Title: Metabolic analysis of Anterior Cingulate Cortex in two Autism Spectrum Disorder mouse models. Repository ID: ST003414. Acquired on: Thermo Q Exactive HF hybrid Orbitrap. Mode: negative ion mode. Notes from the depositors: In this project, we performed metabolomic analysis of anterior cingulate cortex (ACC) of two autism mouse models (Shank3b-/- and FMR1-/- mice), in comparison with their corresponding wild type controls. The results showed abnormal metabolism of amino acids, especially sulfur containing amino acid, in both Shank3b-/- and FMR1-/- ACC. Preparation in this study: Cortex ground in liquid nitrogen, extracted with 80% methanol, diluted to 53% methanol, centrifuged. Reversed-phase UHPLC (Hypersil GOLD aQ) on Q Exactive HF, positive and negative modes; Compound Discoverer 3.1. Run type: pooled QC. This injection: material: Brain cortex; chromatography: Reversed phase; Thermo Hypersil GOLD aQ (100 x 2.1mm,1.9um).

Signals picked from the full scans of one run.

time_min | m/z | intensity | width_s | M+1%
1.21 | 206.0022 | 3.7e5 | 4 | -
1.21 | 117.0197 | 3.5e5 | 6 | -
1.21 | 301.0098 | 3.3e5 | 3 | -
1.21 | 323.0791 | 3.0e5 | 3 | -
1.21 | 211.9299 | 2.8e5 | 4 | -
1.21 | 220.9303 | 2.8e5 | 3 | -
1.21 | 603.0049 | 1.8e5 | 6 | -
1.22 | 208.9851 | 1.4e6 | 5 | -
1.22 | 330.9994 | 1.2e6 | 5 | -
1.22 | 445.0545 | 1.1e6 | 4 | -
1.22 | 288.9755 | 1.1e6 | 3 | -
1.22 | 199.9377 | 1.0e6 | 3 | -
1.22 | 273.0007 | 9.6e5 | 3 | -
1.22 | 433.9758 | 9.4e5 | 3 | -
1.22 | 116.9730 | 6.4e5 | 6 | -
1.22 | 105.0197 | 5.9e5 | 3 | -
1.22 | 418.0019 | 5.6e5 | 3 | -
1.22 | 346.9734 | 5.5e5 | 4 | -
1.22 | 480.8715 | 5.5e5 | 3 | -
1.22 | 449.9503 | 5.4e5 | 3 | -
1.22 | 298.0246 | 5.3e5 | 3 | -
1.22 | 305.0698 | 5.3e5 | 4 | -
1.22 | 161.9945 | 4.2e5 | 4 | -
1.22 | 214.0496 | 4.2e5 | 4 | -
1.22 | 388.9581 | 3.9e5 | 5 | -
1.22 | 125.0051 | 3.5e5 | 5 | -
1.22 | 344.9375 | 3.4e5 | 3 | -
1.22 | 132.9470 | 3.3e5 | 5 | -
1.22 | 404.9321 | 3.1e5 | 3 | -
1.22 | 113.0361 | 2.9e5 | 4 | -
1.22 | 106.9812 | 2.4e5 | 4 | -
1.22 | 477.9947 | 2.0e5 | 5 | -
1.24 | 218.9951 | 1.3e6 | 4 | -
1.24 | 606.0764 | 1.2e6 | 4 | -
1.24 | 245.0437 | 1.1e6 | 4 | -
1.24 | 265.0211 | 9.4e5 | 5 | -
1.24 | 124.9919 | 8.3e5 | 3 | -
1.24 | 280.9956 | 7.0e5 | 5 | -
1.24 | 205.0181 | 5.9e5 | 4 | -
1.24 | 272.0871 | 5.8e5 | 5 | -
1.24 | 314.0981 | 5.4e5 | 4 | -
1.24 | 251.0326 | 5.4e5 | 5 | -
1.24 | 325.1261 | 4.3e5 | 4 | -
1.24 | 330.0720 | 4.2e5 | 5 | -
1.24 | 300.0822 | 4.2e5 | 4 | -
1.24 | 220.9924 | 4.2e5 | 4 | -
1.24 | 267.0075 | 4.0e5 | 8 | -
1.24 | 288.0615 | 3.9e5 | 4 | -
1.24 | 146.0592 | 3.7e5 | 4 | -
1.24 | 125.0361 | 3.6e5 | 4 | -
1.24 | 352.0537 | 3.6e5 | 4 | -
1.24 | 427.9925 | 3.1e5 | 4 | -
1.24 | 256.0923 | 2.4e5 | 9 | -
1.24 | 316.0560 | 2.3e5 | 4 | -
1.24 | 192.9904 | 1.9e5 | 4 | -
1.25 | 313.1141 | 1.3e6 | 4 | -
1.25 | 174.0026 | 9.6e5 | 4 | -
1.25 | 148.9806 | 7.0e5 | 4 | -
1.25 | 329.0880 | 6.9e5 | 5 | -
1.25 | 286.1028 | 6.6e5 | 3 | -
1.25 | 213.0500 | 5.1e5 | 5 | -
1.25 | 302.0770 | 3.3e5 | 4 | -
1.25 | 174.0891 | 2.9e5 | 4 | -
1.25 | 390.1029 | 2.3e5 | 4 | -
1.26 | 243.0395 | 1.3e6 | 6 | -
1.26 | 184.0596 | 1.3e6 | 7 | -
1.26 | 246.0391 | 1.2e6 | 4 | -
1.26 | 271.1038 | 9.8e5 | 7 | -
1.26 | 162.9576 | 9.7e5 | 4 | -
1.26 | 232.0236 | 8.5e5 | 4 | -
1.26 | 200.0337 | 8.1e5 | 6 | -
1.26 | 186.0391 | 7.5e5 | 6 | -
1.26 | 158.0076 | 7.4e5 | 5 | -
1.26 | 224.9582 | 7.0e5 | 4 | -
1.26 | 181.0724 | 6.5e5 | 6 | -
1.26 | 216.0286 | 6.4e5 | 5 | -
1.26 | 296.0163 | 5.6e5 | 4 | -
1.26 | 131.0831 | 4.0e5 | 6 | -
1.26 | 303.9886 | 3.3e5 | 5 | -
1.26 | 173.9816 | 3.3e5 | 4 | -
1.26 | 325.0432 | 3.2e5 | 4 | -
1.26 | 204.9658 | 3.1e5 | 5 | -
1.26 | 229.0243 | 3.0e5 | 6 | -
1.26 | 191.9953 | 2.7e5 | 5 | -
1.26 | 309.0691 | 2.5e5 | 4 | -
1.26 | 172.0024 | 2.3e5 | 4 | -
1.26 | 279.0170 | 1.4e5 | 5 | -
1.28 | 214.0704 | 1.4e6 | 5 | -
1.28 | 157.0123 | 1.4e6 | 5 | -
1.28 | 200.0546 | 1.3e6 | 6 | -
1.28 | 205.9636 | 8.5e5 | 5 | -
1.28 | 170.0440 | 8.0e5 | 9 | -
1.28 | 294.0296 | 6.3e5 | 6 | -
1.28 | 351.0085 | 6.3e5 | 4 | -
1.28 | 253.0314 | 6.2e5 | 4 | -
1.28 | 172.9864 | 6.1e5 | 4 | -
1.28 | 269.0053 | 5.7e5 | 4 | -
1.28 | 230.0444 | 5.4e5 | 5 | -
1.28 | 366.9825 | 5.3e5 | 4 | -
1.28 | 448.9864 | 5.2e5 | 4 | -
1.28 | 464.9601 | 4.4e5 | 4 | -
1.28 | 186.0180 | 4.2e5 | 7 | -
1.28 | 202.0129 | 4.0e5 | 5 | -
1.28 | 127.9970 | 3.5e5 | 9 | -
1.28 | 423.0200 | 2.6e5 | 4 | -
1.28 | 167.0445 | 2.4e5 | 4 | -
1.28 | 385.9919 | 1.7e5 | 4 | -
1.30 | 438.0311 | 4.8e5 | 4 | -
1.30 | 422.0574 | 3.3e5 | 4 | -
1.30 | 151.0617 | 3.3e5 | 5 | -
1.30 | 536.0084 | 2.9e5 | 5 | -
1.31 | 310.1154 | 1.4e6 | 6 | 11
1.31 | 241.0925 | 1.1e6 | 5 | -
1.31 | 265.9957 | 9.9e5 | 5 | -
1.31 | 250.0216 | 9.5e5 | 5 | -
1.31 | 225.1000 | 6.3e5 | 10 | -
1.31 | 419.0474 | 6.0e5 | 4 | -
1.31 | 188.0213 | 5.6e5 | 4 | -
1.31 | 287.0772 | 5.5e5 | 4 | -
1.31 | 255.1081 | 5.0e5 | 5 | -
1.31 | 474.0497 | 4.8e5 | 6 | -
1.31 | 257.0873 | 4.3e5 | 4 | -
1.31 | 203.9952 | 4.2e5 | 5 | -
1.31 | 675.0231 | 4.0e5 | 5 | -
1.31 | 247.0636 | 3.9e5 | 5 | -
1.31 | 199.0454 | 3.6e5 | 5 | -
1.31 | 376.0722 | 3.5e5 | 5 | -
1.31 | 337.0542 | 3.3e5 | 4 | -
1.31 | 340.0538 | 3.3e5 | 4 | -
1.31 | 271.0821 | 3.2e5 | 5 | -
1.31 | 454.0052 | 2.3e5 | 5 | -
1.31 | 296.0274 | 2.2e5 | 5 | -
1.31 | 385.9551 | 2.2e5 | 4 | -
1.31 | 141.0097 | 1.9e5 | 13 | -
1.31 | 113.0249 | 1.8e5 | 10 | -
1.33 | 397.0654 | 1.4e6 | 4 | -
1.33 | 550.1173 | 1.4e6 | 4 | -
1.33 | 256.0236 | 1.3e6 | 4 | -
1.33 | 392.0465 | 1.2e6 | 6 | -
1.33 | 463.0952 | 1.2e6 | 4 | -
1.33 | 495.0432 | 1.2e6 | 4 | -
1.33 | 294.0692 | 1.1e6 | 6 | -
1.33 | 326.0171 | 1.1e6 | 6 | -
1.33 | 577.0461 | 1.0e6 | 4 | -
1.33 | 490.0238 | 1.0e6 | 6 | 14
1.33 | 423.9946 | 9.9e5 | 6 | -
1.33 | 365.1173 | 9.3e5 | 4 | -
1.33 | 561.0722 | 8.6e5 | 4 | -
1.33 | 226.0704 | 7.7e5 | 4 | -
1.33 | 648.0944 | 7.6e5 | 4 | -
1.33 | 566.0913 | 7.3e5 | 4 | -
1.33 | 247.0013 | 6.0e5 | 5 | -
1.33 | 199.0229 | 6.0e5 | 5 | -
1.33 | 257.0668 | 5.9e5 | 4 | -
1.33 | 659.0497 | 5.1e5 | 4 | -
1.33 | 593.0198 | 4.5e5 | 4 | -
1.33 | 465.0535 | 4.4e5 | 4 | -
1.33 | 188.0617 | 4.2e5 | 4 | -
1.33 | 291.0076 | 3.9e5 | 9 | -
1.33 | 394.0045 | 3.9e5 | 5 | -
1.33 | 588.0746 | 3.7e5 | 4 | -
1.33 | 545.0983 | 3.7e5 | 4 | -
1.33 | 215.0192 | 3.6e5 | 4 | -
1.33 | 246.0034 | 3.0e5 | 5 | -
1.33 | 481.0273 | 3.0e5 | 4 | -
1.33 | 204.9796 | 2.9e5 | 5 | -
1.33 | 643.0751 | 2.8e5 | 4 | -
1.33 | 152.0446 | 2.6e5 | 6 | -
1.33 | 476.0079 | 2.6e5 | 6 | -
1.33 | 378.0305 | 2.4e5 | 5 | -
1.33 | 460.0334 | 2.3e5 | 5 | -
1.33 | 168.0186 | 2.1e5 | 5 | -
1.33 | 409.9785 | 2.1e5 | 6 | -
1.33 | 217.0530 | 2.0e5 | 5 | -
1.33 | 425.9937 | 1.9e5 | 5 | -
1.33 | 312.0015 | 1.8e5 | 4 | -
1.33 | 442.9562 | 1.7e5 | 5 | -
1.33 | 344.9785 | 1.7e5 | 4 | -
1.33 | 280.0537 | 1.6e5 | 4 | -
1.33 | 363.9726 | 1.5e5 | 6 | -
1.33 | 573.9852 | 1.5e5 | 6 | -
1.33 | 404.9995 | 1.3e5 | 10 | -
1.34 | 267.1081 | 1.4e6 | 4 | -
1.34 | 295.0341 | 1.1e6 | 3 | -
1.34 | 505.9977 | 1.1e6 | 6 | 14
1.34 | 240.0602 | 7.8e5 | 4 | -
1.34 | 169.0123 | 6.7e5 | 4 | -
1.34 | 256.0349 | 6.0e5 | 4 | -
1.34 | 220.0833 | 5.5e5 | 6 | -
1.34 | 588.0009 | 4.6e5 | 7 | -
1.34 | 521.9716 | 4.5e5 | 6 | -
1.34 | 119.0354 | 3.6e5 | 9 | -
1.34 | 244.9744 | 3.6e5 | 6 | -
1.34 | 214.9970 | 3.4e5 | 4 | -
1.34 | 491.9818 | 2.9e5 | 6 | -
1.34 | 347.9990 | 2.5e5 | 6 | -
1.34 | 426.9819 | 2.0e5 | 4 | -
1.34 | 701.9525 | 1.9e5 | 6 | -
1.34 | 243.9770 | 1.9e5 | 8 | -
1.34 | 619.9488 | 1.8e5 | 5 | -
1.34 | 280.1043 | 1.7e5 | 5 | -
1.36 | 603.9751 | 4.2e5 | 6 | -
1.36 | 362.0515 | 4.1e5 | 4 | -
1.36 | 405.9935 | 3.3e5 | 4 | -
1.36 | 184.9862 | 2.6e5 | 4 | -
1.36 | 685.9780 | 2.5e5 | 7 | -
1.36 | 670.0044 | 1.9e5 | 6 | -
1.36 | 605.9737 | 1.7e5 | 4 | -
1.36 | 332.0251 | 1.4e5 | 6 | -
1.36 | 445.9762 | 1.3e5 | 6 | -
1.37 | 167.0216 | 1.3e6 | 4 | -
1.37 | 341.1098 | 9.1e5 | 4 | -
1.37 | 223.0830 | 7.6e5 | 5 | -
1.37 | 166.0184 | 5.7e5 | 4 | -
1.37 | 347.0407 | 4.5e5 | 4 | -
1.37 | 205.0358 | 4.4e5 | 6 | -
1.37 | 185.0436 | 4.2e5 | 4 | -
1.37 | 163.0617 | 4.1e5 | 5 | -
1.37 | 103.0405 | 3.7e5 | 4 | -
1.37 | 111.0092 | 3.6e5 | 8 | -
1.37 | 455.0861 | 3.4e5 | 5 | -
1.37 | 173.0937 | 3.3e5 | 4 | -
1.37 | 181.0128 | 2.6e5 | 4 | -
1.37 | 115.0041 | 1.4e5 | 8 | -
1.37 | 253.0935 | 1.4e5 | 8 | -
1.39 | 130.0515 | 1.1e6 | 5 | -
1.39 | 142.9991 | 9.7e5 | 5 | -
1.39 | 233.0309 | 9.1e5 | 5 | -
1.39 | 382.1015 | 6.7e5 | 4 | -
1.39 | 145.0148 | 6.2e5 | 6 | -
1.39 | 178.0185 | 5.9e5 | 4 | -
1.39 | 217.0835 | 4.8e5 | 4 | -
1.39 | 450.9674 | 4.4e5 | 5 | -
1.39 | 196.9865 | 4.4e5 | 4 | -
1.39 | 270.9870 | 4.1e5 | 5 | -
1.39 | 255.0129 | 3.8e5 | 5 | -
1.39 | 212.0547 | 3.6e5 | 5 | -
1.39 | 209.0048 | 3.3e5 | 10 | -
1.39 | 228.0858 | 3.3e5 | 5 | -
1.39 | 352.9901 | 3.1e5 | 5 | -
1.39 | 368.9639 | 2.7e5 | 5 | -
1.39 | 466.9412 | 2.6e5 | 5 | -
1.39 | 244.0599 | 1.8e5 | 4 | -
1.39 | 548.9428 | 1.7e5 | 5 | -
1.39 | 228.0288 | 1.6e5 | 5 | -
1.39 | 263.0586 | 1.6e5 | 4 | -
1.39 | 112.9885 | 1.5e5 | 5 | -
1.39 | 714.9059 | 1.3e5 | 5 | -
1.39 | 312.0265 | 1.3e5 | 7 | -
1.39 | 219.0154 | 1.1e5 | 7 | -
1.40 | 516.9521 | 1.4e6 | 7 | 14
1.40 | 403.0011 | 1.3e6 | 8 | 15
1.40 | 254.9684 | 1.2e6 | 9 | -
1.40 | 305.0239 | 1.2e6 | 8 | 9
1.40 | 532.9263 | 1.1e6 | 7 | 15
1.40 | 500.9785 | 9.3e5 | 7 | 18
1.40 | 614.9298 | 7.9e5 | 7 | 17
1.40 | 322.9561 | 7.7e5 | 8 | -
1.40 | 598.9560 | 6.8e5 | 7 | 16
1.40 | 420.9336 | 6.6e5 | 7 | -
1.40 | 404.9594 | 6.4e5 | 7 | -
1.40 | 306.9822 | 6.2e5 | 8 | -
1.40 | 630.9039 | 5.1e5 | 7 | 18
1.40 | 224.9789 | 4.6e5 | 9 | -
1.40 | 338.9301 | 4.5e5 | 8 | -
1.40 | 548.9003 | 4.1e5 | 7 | -
1.40 | 485.0045 | 3.5e5 | 7 | -
1.40 | 394.0296 | 3.2e5 | 6 | -
1.40 | 436.9078 | 3.1e5 | 7 | -
1.40 | 387.0271 | 3.0e5 | 8 | -
1.40 | 388.9853 | 2.9e5 | 7 | -
1.40 | 582.9817 | 2.9e5 | 7 | -
1.40 | 696.9340 | 2.9e5 | 7 | -
1.40 | 712.9083 | 2.9e5 | 6 | -
1.40 | 492.0067 | 2.8e5 | 6 | -
1.40 | 600.9139 | 2.8e5 | 7 | -
1.40 | 476.0330 | 2.8e5 | 6 | -
1.40 | 378.0559 | 2.6e5 | 6 | -
1.40 | 296.0524 | 2.4e5 | 6 | -
1.40 | 255.1332 | 2.3e5 | 9 | -
1.40 | 240.9529 | 2.1e5 | 8 | -
1.40 | 728.8816 | 2.1e5 | 7 | -
1.40 | 410.0039 | 2.0e5 | 5 | -
1.40 | 594.9373 | 2.0e5 | 9 | -
1.40 | 680.9594 | 2.0e5 | 6 | -
1.40 | 584.9402 | 2.0e5 | 7 | -
1.40 | 422.9313 | 1.8e5 | 7 | -
1.40 | 646.8772 | 1.7e5 | 7 | -
1.40 | 574.0098 | 1.7e5 | 4 | -
1.40 | 396.9096 | 1.7e5 | 8 | -
1.40 | 481.9839 | 1.7e5 | 10 | -
1.40 | 144.9737 | 1.6e5 | 9 | -
1.40 | 810.8844 | 1.6e5 | 4 | -
1.40 | 256.9661 | 1.6e5 | 9 | -
1.40 | 280.0787 | 1.4e5 | 6 | -
1.40 | 390.9450 | 1.4e5 | 7 | -
1.40 | 736.8685 | 1.4e5 | 6 | -
1.40 | 698.8923 | 1.3e5 | 6 | -
1.40 | 682.9185 | 1.2e5 | 6 | -
1.40 | 692.9143 | 1.2e5 | 6 | -
1.40 | 406.9184 | 1.2e5 | 6 | -
1.40 | 794.9111 | 1.2e5 | 4 | -
1.40 | 752.8428 | 1.2e5 | 6 | -
1.42 | 513.9321 | 1.4e6 | 10 | 31
1.42 | 450.9232 | 1.2e6 | 7 | 14
1.42 | 529.9061 | 8.4e5 | 9 | 37
1.42 | 497.9582 | 7.8e5 | 9 | 37
1.42 | 227.1019 | 4.9e5 | 11 | -
1.42 | 399.9806 | 4.2e5 | 13 | -
1.42 | 490.9159 | 4.0e5 | 8 | -
1.42 | 474.9417 | 3.9e5 | 7 | -
1.42 | 502.9368 | 3.9e5 | 7 | -
1.42 | 376.9642 | 3.8e5 | 10 | -
1.42 | 499.9165 | 3.6e5 | 10 | 31
1.42 | 518.9104 | 3.5e5 | 7 | -
1.42 | 611.9098 | 3.3e5 | 9 | 56
1.42 | 595.9357 | 3.1e5 | 8 | 51
1.42 | 318.9738 | 2.9e5 | 20 | -
1.42 | 398.9829 | 2.8e5 | 13 | -
1.42 | 610.9118 | 2.7e5 | 8 | -
1.42 | 654.8652 | 2.7e5 | 7 | -
1.42 | 330.8804 | 2.5e5 | 9 | -
1.42 | 278.9872 | 2.4e5 | 8 | -
1.42 | 412.8838 | 2.4e5 | 8 | -
1.42 | 486.9626 | 2.2e5 | 7 | -
1.42 | 556.8873 | 2.2e5 | 8 | -
1.42 | 572.8613 | 2.1e5 | 6 | -
1.42 | 483.9425 | 2.1e5 | 9 | -
1.42 | 145.0511 | 2.0e5 | 11 | -
1.42 | 638.8912 | 1.9e5 | 6 | -
1.42 | 550.8991 | 1.8e5 | 8 | -
1.42 | 693.9140 | 1.8e5 | 6 | 50
1.42 | 616.8869 | 1.7e5 | 6 | -
1.42 | 458.9677 | 1.7e5 | 6 | -
1.42 | 572.9193 | 1.6e5 | 6 | -
1.42 | 709.8879 | 1.5e5 | 7 | 59
1.42 | 626.8860 | 1.5e5 | 7 | -
1.42 | 324.9535 | 1.4e5 | 7 | -
1.42 | 534.8851 | 1.4e5 | 6 | -
1.42 | 540.9133 | 1.3e5 | 6 | -
1.42 | 510.8609 | 1.2e5 | 6 | -
1.42 | 362.9489 | 1.2e5 | 7 | -
1.42 | 406.9570 | 1.2e5 | 5 | -
1.42 | 588.8931 | 1.2e5 | 8 | -
1.42 | 476.9001 | 1.2e5 | 8 | -
1.42 | 492.9135 | 1.2e5 | 7 | -
1.42 | 520.9088 | 1.2e5 | 6 | -
1.42 | 656.8628 | 1.2e5 | 6 | -
1.42 | 488.9216 | 1.1e5 | 6 | -
1.42 | 589.9834 | 1.1e5 | 5 | -
1.44 | 431.9288 | 1.3e6 | 12 | 25
1.44 | 415.9548 | 1.2e6 | 13 | -
1.44 | 512.9341 | 7.9e5 | 10 | -
1.44 | 414.9570 | 7.6e5 | 14 | -
1.44 | 392.9384 | 5.7e5 | 8 | -
1.44 | 141.0471 | 4.9e5 | 15 | 13
1.44 | 294.9611 | 4.6e5 | 10 | -
1.44 | 496.9603 | 4.3e5 | 11 | -
1.44 | 416.9527 | 3.5e5 | 14 | 44
1.44 | 310.9351 | 3.3e5 | 9 | -
1.44 | 408.9124 | 3.1e5 | 8 | -
1.44 | 157.0263 | 2.9e5 | 10 | -
1.44 | 417.9131 | 2.5e5 | 14 | -
1.44 | 498.9189 | 2.1e5 | 10 | -
1.44 | 627.8842 | 1.7e5 | 8 | -
1.44 | 302.9640 | 1.5e5 | 20 | -
1.44 | 214.9061 | 1.5e5 | 16 | -
1.44 | 670.8393 | 1.4e5 | 8 | -
1.44 | 394.9365 | 1.3e5 | 7 | -
1.44 | 514.8933 | 1.2e5 | 9 | -
1.44 | 628.8836 | 1.2e5 | 7 | 53
1.44 | 428.8577 | 1.2e5 | 7 | -
1.44 | 360.9904 | 1.1e5 | 8 | -
1.45 | 528.9081 | 4.8e5 | 11 | -
1.45 | 243.0758 | 3.3e5 | 12 | -
1.45 | 318.9380 | 2.1e5 | 17 | -
1.45 | 506.8898 | 1.5e5 | 8 | -
1.45 | 376.9067 | 1.4e5 | 9 | -
1.45 | 460.9261 | 1.2e5 | 7 | -
1.45 | 416.9153 | 1.2e5 | 11 | -
1.45 | 432.8425 | 1.2e5 | 7 | -
1.45 | 482.9446 | 1.1e5 | 9 | -
1.47 | 334.9485 | 4.5e5 | 18 | 34
1.47 | 401.9390 | 2.5e5 | 11 | 29
1.47 | 515.8905 | 1.9e5 | 10 | -
1.47 | 292.0343 | 1.3e5 | 11 | -
1.47 | 156.9575 | 1.3e5 | 11 | -
1.47 | 378.9229 | 1.3e5 | 9 | -
1.48 | 332.9537 | 1.2e6 | 17 | -
1.48 | 430.9309 | 5.6e5 | 13 | -
1.48 | 235.9061 | 1.6e5 | 13 | -
1.50 | 333.9513 | 1.4e6 | 18 | -
1.50 | 316.9796 | 8.9e5 | 19 | -
1.50 | 303.9616 | 2.6e5 | 19 | -
1.50 | 400.9411 | 1.5e5 | 14 | -
1.50 | 278.9296 | 1.5e5 | 10 | -
1.50 | 608.8893 | 1.2e5 | 13 | -
1.50 | 118.9272 | 1.7e5 | 12 | -
1.50 | 400.9779 | 1.2e5 | 10 | -
1.51 | 235.9880 | 1.4e5 | 5 | -
